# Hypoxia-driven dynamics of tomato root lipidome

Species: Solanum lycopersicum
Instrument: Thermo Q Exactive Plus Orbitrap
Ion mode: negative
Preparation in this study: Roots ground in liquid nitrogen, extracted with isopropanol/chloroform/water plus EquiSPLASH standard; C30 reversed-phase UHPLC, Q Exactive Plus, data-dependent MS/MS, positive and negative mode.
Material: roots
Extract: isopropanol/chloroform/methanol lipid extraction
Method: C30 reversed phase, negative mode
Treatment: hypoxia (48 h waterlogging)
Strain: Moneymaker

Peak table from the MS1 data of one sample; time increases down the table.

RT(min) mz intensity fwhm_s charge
0.09 325.8958 7.8e4 16 -
0.12 417.8757 4.1e5 23 -
0.12 380.9096 9.3e4 22 -
0.12 415.8811 8.0e4 17 1
0.12 299.7763 7.5e4 19 -
0.14 372.8865 9.6e4 17 -
0.15 115.9155 7.9e4 13 -
0.17 295.8667 1.1e5 27 -
0.17 197.8072 1.1e5 4 -
0.17 195.8102 8.3e4 4 -
0.19 131.9143 5.0e5 15 -
0.19 100.9245 4.9e5 5 -
0.19 133.9223 4.8e5 5 -
0.20 290.8465 7.3e4 18 -
0.22 117.9349 4.3e5 8 -
0.25 100.9245 4.6e5 4 -
0.25 134.9205 1.4e5 37 -
0.25 144.9789 9.2e4 7 -
0.25 245.8485 6.5e4 22 -
0.28 335.9121 1.2e5 33 -
0.29 101.9400 3.2e5 12 -
0.31 100.9245 3.7e5 2 -
0.31 115.9236 8.9e4 15 -
0.31 197.8072 6.0e4 2 -
0.31 116.9237 5.5e4 7 -
0.35 117.9349 4.2e5 33 -
0.35 100.9245 3.7e5 2 -
0.35 144.9168 9.3e4 9 -
0.37 197.8072 1.1e5 5 -
0.37 195.8101 6.8e4 6 -
0.39 133.9223 4.3e5 5 -
0.40 100.9245 4.2e5 6 -
0.40 114.9327 3.4e5 5 -
0.40 144.9164 1.1e5 11 -
0.40 144.8665 9.1e4 9 -
0.41 146.9375 7.2e4 9 -
0.42 115.9234 7.5e4 9 -
0.43 133.9223 4.1e5 5 -
0.44 115.9597 8.2e4 4 -
0.48 115.9235 8.4e4 11 -
